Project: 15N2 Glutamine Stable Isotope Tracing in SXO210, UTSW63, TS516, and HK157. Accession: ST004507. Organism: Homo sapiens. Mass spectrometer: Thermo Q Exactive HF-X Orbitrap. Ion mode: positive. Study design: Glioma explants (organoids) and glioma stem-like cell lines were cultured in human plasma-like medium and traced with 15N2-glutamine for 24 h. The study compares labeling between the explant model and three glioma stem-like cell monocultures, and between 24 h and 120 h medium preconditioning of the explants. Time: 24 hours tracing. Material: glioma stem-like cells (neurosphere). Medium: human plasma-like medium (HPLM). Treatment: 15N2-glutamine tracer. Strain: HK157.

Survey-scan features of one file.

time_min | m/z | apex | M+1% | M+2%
2.02 | 153.063 | 2.6e5 | - | -
2.02 | 202.107 | 2.4e5 | - | -
2.02 | 304.200 | 1.0e5 | - | -
2.02 | 314.341 | 7.1e4 | - | -
2.02 | 166.159 | 7.0e4 | - | -
2.02 | 190.107 | 5.9e4 | - | -
2.02 | 424.253 | 5.3e4 | - | -
2.02 | 187.126 | 4.8e4 | - | -
2.04 | 170.128 | 3.0e5 | - | -
2.04 | 230.174 | 2.5e5 | - | -
2.04 | 99.055 | 2.1e5 | - | -
2.04 | 124.087 | 1.5e5 | - | -
2.04 | 252.156 | 1.5e5 | - | -
2.04 | 268.130 | 1.1e5 | - | -
2.04 | 184.169 | 8.4e4 | - | -
2.04 | 194.997 | 8.1e4 | - | -
2.04 | 170.117 | 7.5e4 | - | -
2.04 | 287.122 | 7.1e4 | - | -
2.04 | 118.065 | 7.0e4 | - | -
2.04 | 244.226 | 6.0e4 | - | -
2.04 | 373.060 | 5.7e4 | - | -
2.04 | 349.182 | 4.9e4 | - | -
2.04 | 315.263 | 4.1e4 | - | -
2.04 | 142.086 | 2.5e4 | - | -
2.05 | 275.195 | 3.3e5 | 11 | -
2.05 | 348.325 | 1.4e5 | - | -
2.05 | 127.061 | 1.2e5 | - | -
2.05 | 188.127 | 8.3e4 | - | -
2.05 | 244.094 | 6.9e4 | - | -
2.05 | 242.078 | 6.6e4 | - | -
2.05 | 128.070 | 4.6e4 | - | -
2.05 | 836.540 | 3.9e4 | - | -
2.05 | 129.102 | 3.3e4 | - | -
2.05 | 109.076 | 3.2e4 | - | -
2.05 | 809.584 | 3.0e4 | - | -
2.05 | 268.299 | 2.7e4 | - | -
2.05 | 482.404 | 2.1e4 | - | -
2.07 | 125.071 | 9.2e4 | - | -
2.07 | 158.081 | 7.8e4 | - | -
2.07 | 302.283 | 6.2e4 | - | -
2.07 | 189.073 | 5.4e4 | - | -
2.07 | 165.990 | 3.3e4 | - | -
2.07 | 332.300 | 3.0e4 | - | -
2.09 | 124.052 | 9.9e4 | - | -
2.09 | 224.845 | 9.9e4 | - | -
2.09 | 113.071 | 7.3e4 | - | -
2.09 | 402.356 | 4.9e4 | - | -
2.09 | 526.312 | 4.7e4 | - | -
2.09 | 252.048 | 2.9e4 | - | -
2.11 | 299.093 | 2.1e5 | - | -
2.11 | 97.039 | 1.3e5 | - | -
2.11 | 301.087 | 8.9e4 | - | -
2.11 | 119.060 | 6.4e4 | - | -
2.11 | 156.076 | 4.8e4 | - | -
2.11 | 256.299 | 4.6e4 | - | -
2.11 | 138.055 | 4.0e4 | - | -
2.11 | 279.090 | 3.9e4 | - | -
2.11 | 248.035 | 3.2e4 | - | -
2.11 | 220.117 | 3.1e4 | - | -
2.11 | 300.860 | 2.7e4 | - | -
2.11 | 272.257 | 2.5e4 | - | -
2.13 | 657.579 | 2.8e4 | - | -
2.13 | 117.066 | 2.2e4 | - | -
2.13 | 405.198 | 2.2e4 | - | -
2.15 | 115.050 | 4.1e4 | - | -
2.15 | 302.084 | 2.2e4 | - | -
2.17 | 369.121 | 3.1e4 | - | -
2.17 | 176.091 | 2.8e4 | - | -
2.19 | 193.001 | 1.7e5 | - | -
2.19 | 118.068 | 3.0e4 | - | -
2.19 | 229.198 | 2.8e4 | - | -
2.21 | 200.968 | 3.7e4 | - | -
2.21 | 236.072 | 2.2e4 | - | -
2.23 | 207.017 | 2.6e5 | - | -
2.23 | 139.987 | 7.4e4 | - | -
2.23 | 235.080 | 3.2e4 | - | -
2.25 | 170.096 | 4.8e4 | - | -
2.25 | 332.221 | 4.5e4 | - | -
2.25 | 304.203 | 3.5e4 | - | -
2.25 | 184.169 | 2.5e4 | - | -
2.25 | 230.174 | 2.3e4 | - | -
2.27 | 146.081 | 5.9e4 | - | -
2.31 | 332.318 | 5.7e4 | - | -
2.31 | 304.289 | 5.4e4 | - | -
2.31 | 104.992 | 4.8e4 | - | -
2.31 | 355.069 | 4.2e4 | - | -
2.31 | 213.123 | 3.4e4 | - | -
2.31 | 751.544 | 2.4e4 | - | -
2.31 | 193.143 | 2.1e4 | - | -
2.33 | 89.115 | 2.9e4 | - | -
2.33 | 630.551 | 2.6e4 | - | -
2.33 | 782.602 | 2.5e4 | - | -
2.33 | 172.975 | 2.4e4 | - | -
2.35 | 232.952 | 3.1e4 | - | -
2.35 | 238.092 | 2.6e4 | - | -
2.37 | 213.195 | 3.9e4 | - | -
2.37 | 151.096 | 3.6e4 | - | -
2.37 | 135.101 | 3.5e4 | - | -
2.37 | 130.050 | 3.1e4 | - | -
2.37 | 250.024 | 2.5e4 | - | -
2.37 | 194.084 | 2.5e4 | - | -
2.37 | 250.987 | 2.3e4 | - | -
2.38 | 214.983 | 8.0e4 | - | -
2.38 | 230.957 | 5.4e4 | - | -
2.38 | 216.979 | 4.6e4 | - | -
2.38 | 393.187 | 3.8e4 | - | -
2.38 | 184.144 | 2.9e4 | - | -
2.38 | 430.388 | 2.6e4 | - | -
2.38 | 369.428 | 2.6e4 | - | -
2.40 | 214.252 | 2.7e4 | - | -
2.40 | 755.574 | 2.5e4 | - | -
2.40 | 272.257 | 2.3e4 | - | -
2.42 | 139.111 | 4.0e4 | - | -
2.42 | 254.222 | 3.1e4 | - | -
2.42 | 114.055 | 2.7e4 | - | -
2.42 | 332.446 | 2.4e4 | - | -
2.44 | 270.102 | 3.7e4 | - | -
2.44 | 393.316 | 3.0e4 | - | -
2.44 | 299.099 | 2.5e4 | - | -
2.44 | 383.217 | 2.3e4 | - | -
2.44 | 212.152 | 2.2e4 | - | -
2.44 | 375.161 | 2.2e4 | - | -
2.46 | 304.290 | 4.9e4 | - | -
2.48 | 204.051 | 4.1e4 | - | -
2.48 | 169.001 | 3.4e4 | - | -
2.48 | 745.555 | 2.3e4 | - | -
2.50 | 663.451 | 3.5e4 | - | -
2.50 | 251.991 | 3.3e4 | - | -
2.50 | 286.309 | 3.0e4 | - | -
2.50 | 110.060 | 2.6e4 | - | -
2.50 | 140.106 | 2.4e4 | - | -
2.50 | 250.093 | 2.4e4 | - | -
2.52 | 135.101 | 4.6e4 | - | -
2.52 | 393.157 | 3.9e4 | - | -
2.52 | 780.550 | 2.6e4 | - | -
2.54 | 395.178 | 7.4e4 | - | -
2.54 | 297.082 | 2.8e4 | - | -
2.54 | 235.080 | 2.7e4 | - | -
2.54 | 212.101 | 2.7e4 | - | -
2.54 | 402.356 | 2.5e4 | - | -
2.54 | 97.065 | 2.5e4 | - | -
2.56 | 148.096 | 1.1e5 | - | -
2.56 | 129.065 | 2.8e4 | - | -
2.56 | 227.211 | 2.4e4 | - | -
2.56 | 431.128 | 2.3e4 | - | -
2.58 | 257.999 | 4.4e4 | - | -
2.58 | 244.263 | 3.6e4 | - | -
2.58 | 248.034 | 3.0e4 | - | -
2.58 | 75.043 | 3.0e4 | - | -
2.58 | 141.983 | 2.9e4 | - | -
2.58 | 448.116 | 2.5e4 | - | -
2.58 | 246.242 | 2.2e4 | - | -
2.58 | 387.135 | 2.2e4 | - | -
2.60 | 167.092 | 2.4e5 | 9 | -
2.60 | 152.948 | 2.2e5 | - | -
2.60 | 130.086 | 1.2e5 | - | -
2.60 | 235.912 | 8.3e4 | - | -
2.60 | 154.946 | 8.2e4 | - | -
2.60 | 176.888 | 4.1e4 | - | -
2.60 | 334.009 | 3.1e4 | - | -
2.60 | 225.962 | 3.0e4 | - | -
2.60 | 173.078 | 3.0e4 | - | -
2.60 | 160.914 | 3.0e4 | - | -
2.60 | 318.299 | 2.6e4 | - | -
2.60 | 83.046 | 2.2e4 | - | -
2.62 | 168.922 | 1.2e5 | - | -
2.62 | 233.914 | 1.1e5 | - | -
2.62 | 170.920 | 4.4e4 | - | -
2.62 | 131.118 | 3.9e4 | - | -
2.62 | 192.862 | 2.6e4 | - | -
2.62 | 226.903 | 2.4e4 | - | -
2.62 | 324.844 | 2.3e4 | - | -
2.64 | 198.148 | 5.0e4 | - | -
2.64 | 236.017 | 3.3e4 | - | -
2.64 | 216.941 | 3.1e4 | - | -
2.66 | 320.293 | 6.2e4 | - | -
2.66 | 118.065 | 3.9e4 | - | -
2.66 | 127.050 | 2.3e4 | - | -
2.66 | 405.198 | 2.1e4 | - | -
2.68 | 240.143 | 3.8e4 | - | -
2.68 | 354.284 | 3.1e4 | - | -
2.68 | 393.027 | 2.9e4 | - | -
2.68 | 142.086 | 2.3e4 | - | -
2.68 | 238.092 | 2.3e4 | - | -
2.68 | 158.173 | 2.2e4 | - | -
2.68 | 235.118 | 2.2e4 | - | -
2.70 | 212.088 | 2.7e4 | - | -
2.72 | 127.086 | 2.3e4 | - | -
2.73 | 72.044 | 4.4e4 | - | -
2.75 | 124.075 | 2.8e4 | - | -
2.77 | 157.169 | 1.8e5 | - | -
2.77 | 259.128 | 1.7e5 | - | -
2.77 | 139.048 | 4.1e4 | - | -
2.77 | 84.081 | 4.1e4 | - | -
2.77 | 212.101 | 3.3e4 | - | -
2.79 | 158.081 | 5.8e4 | - | -
2.79 | 232.060 | 3.7e4 | - | -
2.79 | 118.064 | 3.2e4 | - | -
2.79 | 250.987 | 3.0e4 | - | -
2.79 | 791.560 | 2.2e4 | - | -
